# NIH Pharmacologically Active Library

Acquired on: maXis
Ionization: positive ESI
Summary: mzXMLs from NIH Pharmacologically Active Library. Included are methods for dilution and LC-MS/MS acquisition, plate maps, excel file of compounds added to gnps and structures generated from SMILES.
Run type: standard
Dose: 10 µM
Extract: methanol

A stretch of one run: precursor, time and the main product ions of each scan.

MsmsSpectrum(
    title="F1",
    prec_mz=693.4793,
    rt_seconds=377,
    peaks=[(158.969,100),(335.124,94),(371.155,74),(381.160,72),(384.677,85),(403.183,87),(431.367,72),(537.388,72),(538.397,94),(691.457,74)]
)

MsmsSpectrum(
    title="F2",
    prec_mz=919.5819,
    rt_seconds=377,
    peaks=[(133.066,34),(170.081,35),(233.121,34),(247.962,34),(266.941,40),(537.393,100),(538.398,65),(677.968,84),(789.993,90),(791.007,43)]
)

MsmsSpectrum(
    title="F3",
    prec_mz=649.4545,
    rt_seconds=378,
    peaks=[(114.091,11),(192.156,10),(234.988,13),(313.143,10),(350.684,12),(538.378,12),(567.861,10),(568.307,11),(597.780,11),(649.447,100)]
)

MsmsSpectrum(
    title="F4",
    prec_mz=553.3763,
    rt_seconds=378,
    peaks=[(123.111,41),(185.952,43),(243.112,45),(296.726,38),(297.039,61),(342.919,40),(524.617,38),(551.338,97),(551.367,100),(553.376,40)]
)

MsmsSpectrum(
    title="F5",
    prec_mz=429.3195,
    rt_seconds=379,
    peaks=[(186.094,7),(189.158,10),(206.903,10),(217.945,7),(248.134,7),(301.000,8),(311.285,7),(333.189,7),(371.160,7),(429.321,100)]
)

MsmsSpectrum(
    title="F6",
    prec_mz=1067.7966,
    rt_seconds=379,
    peaks=[(313.178,63),(315.168,20),(315.193,17),(536.072,17),(537.371,29),(551.408,17),(553.384,100),(554.383,23),(555.373,25),(608.779,17)]
)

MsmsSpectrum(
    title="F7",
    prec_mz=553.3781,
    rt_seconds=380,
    peaks=[(127.033,60),(183.100,70),(206.122,64),(283.932,85),(297.036,100),(323.227,67),(358.910,71),(397.830,64),(406.158,85),(474.350,67)]
)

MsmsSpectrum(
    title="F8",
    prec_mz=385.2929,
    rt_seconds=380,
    peaks=[(152.969,18),(174.163,20),(210.122,21),(226.889,18),(252.996,19),(258.125,20),(302.947,27),(303.263,22),(326.757,20),(385.289,100)]
)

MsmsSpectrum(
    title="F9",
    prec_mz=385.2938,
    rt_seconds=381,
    peaks=[(105.067,10),(199.906,11),(217.984,9),(251.122,8),(261.117,11),(267.159,8),(308.935,10),(330.350,11),(336.964,9),(385.292,100)]
)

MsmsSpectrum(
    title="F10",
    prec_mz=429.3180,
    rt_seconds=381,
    peaks=[(48.958,72),(131.028,72),(158.965,74),(216.983,74),(219.019,72),(222.114,82),(315.144,97),(327.171,95),(389.246,75),(403.355,100)]
)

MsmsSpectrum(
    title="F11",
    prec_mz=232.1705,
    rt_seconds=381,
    peaks=[(120.076,35),(122.840,34),(156.082,37),(173.090,36),(188.141,42),(192.002,37),(202.119,49),(216.104,43),(216.136,97),(217.146,100)]
)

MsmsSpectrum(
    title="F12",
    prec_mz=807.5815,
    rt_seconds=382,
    peaks=[(156.169,28),(196.970,30),(247.010,30),(293.178,30),(367.074,26),(372.175,34),(385.161,26),(537.392,100),(538.389,75),(539.400,38)]
)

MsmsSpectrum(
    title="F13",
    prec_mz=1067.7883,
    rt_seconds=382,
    peaks=[(313.178,51),(313.223,15),(314.187,16),(432.794,16),(537.381,18),(553.376,100),(554.389,36),(555.378,41),(622.022,15),(917.452,16)]
)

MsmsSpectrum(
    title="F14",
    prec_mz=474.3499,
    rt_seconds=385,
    peaks=[(221.975,24),(237.150,26),(241.068,30),(276.128,25),(351.281,24),(361.149,30),(375.041,30),(452.652,36),(467.719,26),(474.347,100)]
)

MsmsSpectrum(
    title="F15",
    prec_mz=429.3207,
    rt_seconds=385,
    peaks=[(95.081,7),(189.005,9),(275.071,8),(295.942,7),(320.816,7),(337.179,7),(385.188,7),(403.175,8),(427.293,9),(429.318,100)]
)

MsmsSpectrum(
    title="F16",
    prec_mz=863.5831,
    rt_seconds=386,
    peaks=[(205.163,13),(274.173,13),(310.911,11),(349.172,100),(350.179,22),(414.245,11),(416.268,13),(516.512,12),(537.397,43),(538.387,38)]
)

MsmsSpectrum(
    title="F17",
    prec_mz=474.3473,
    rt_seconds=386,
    peaks=[(87.106,91),(240.988,100),(257.150,74),(305.158,77),(317.856,70),(340.201,70),(361.331,100),(378.205,68),(400.801,68),(474.349,68)]
)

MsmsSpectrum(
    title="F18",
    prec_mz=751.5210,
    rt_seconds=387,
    peaks=[(240.963,7),(318.879,7),(537.378,14),(537.389,9),(550.776,7),(709.363,7),(710.389,7),(711.397,7),(749.003,8),(751.512,100)]
)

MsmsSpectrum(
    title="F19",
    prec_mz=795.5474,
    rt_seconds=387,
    peaks=[(108.969,36),(115.073,41),(155.072,36),(358.963,34),(451.281,43),(451.793,66),(536.865,37),(538.393,56),(598.866,33),(795.543,100)]
)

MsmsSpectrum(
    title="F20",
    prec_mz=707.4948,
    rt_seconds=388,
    peaks=[(119.088,4),(273.930,5),(313.948,4),(443.112,4),(471.987,4),(507.617,4),(526.286,4),(551.635,4),(651.213,4),(707.487,100)]
)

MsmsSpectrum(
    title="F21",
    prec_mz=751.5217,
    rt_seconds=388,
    peaks=[(223.097,15),(257.917,12),(278.903,12),(487.190,12),(537.387,14),(693.932,13),(709.383,16),(710.388,22),(711.385,19),(751.517,100)]
)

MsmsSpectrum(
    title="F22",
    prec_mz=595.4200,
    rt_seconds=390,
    peaks=[(144.958,22),(180.976,22),(216.979,24),(244.934,22),(256.254,23),(281.896,21),(309.201,100),(311.251,22),(420.102,21),(553.464,24)]
)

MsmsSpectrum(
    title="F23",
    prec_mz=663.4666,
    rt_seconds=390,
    peaks=[(59.954,3),(72.008,3),(220.947,3),(222.981,3),(385.160,3),(461.255,3),(481.257,3),(590.358,3),(603.981,3),(663.460,100)]
)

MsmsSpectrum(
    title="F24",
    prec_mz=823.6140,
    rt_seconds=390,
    peaks=[(216.988,12),(238.910,9),(242.982,13),(306.240,10),(353.425,11),(415.099,10),(537.391,100),(538.392,23),(539.401,16),(579.345,9)]
)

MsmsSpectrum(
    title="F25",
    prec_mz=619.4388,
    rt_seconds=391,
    peaks=[(182.941,4),(219.874,3),(240.956,3),(242.952,3),(243.966,3),(409.139,4),(438.235,4),(525.255,3),(616.360,3),(619.435,100)]
)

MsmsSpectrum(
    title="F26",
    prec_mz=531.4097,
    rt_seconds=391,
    peaks=[(105.001,47),(134.057,26),(143.016,100),(170.091,27),(216.986,44),(234.990,31),(253.004,32),(326.174,35),(385.169,75),(386.180,27)]
)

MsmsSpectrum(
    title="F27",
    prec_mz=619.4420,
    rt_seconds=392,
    peaks=[(104.070,2),(240.960,5),(242.953,4),(326.181,2),(343.019,2),(437.224,5),(506.406,2),(537.392,2),(577.332,5),(619.437,100)]
)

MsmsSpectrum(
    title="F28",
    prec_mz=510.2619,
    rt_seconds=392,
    peaks=[(163.109,83),(174.126,75),(189.063,74),(283.098,73),(343.198,74),(351.169,100),(369.178,100),(379.196,97),(381.217,83),(407.195,83)]
)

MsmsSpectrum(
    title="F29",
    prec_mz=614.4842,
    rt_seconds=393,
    peaks=[(133.085,100),(162.942,71),(178.925,63),(186.939,63),(240.960,81),(259.021,58),(335.281,65),(394.383,63),(443.266,64),(537.387,83)]
)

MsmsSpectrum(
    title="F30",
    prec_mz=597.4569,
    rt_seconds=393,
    peaks=[(90.962,34),(133.087,31),(144.966,62),(162.972,100),(225.162,32),(234.996,31),(287.254,34),(385.162,61),(403.173,39),(404.054,36)]
)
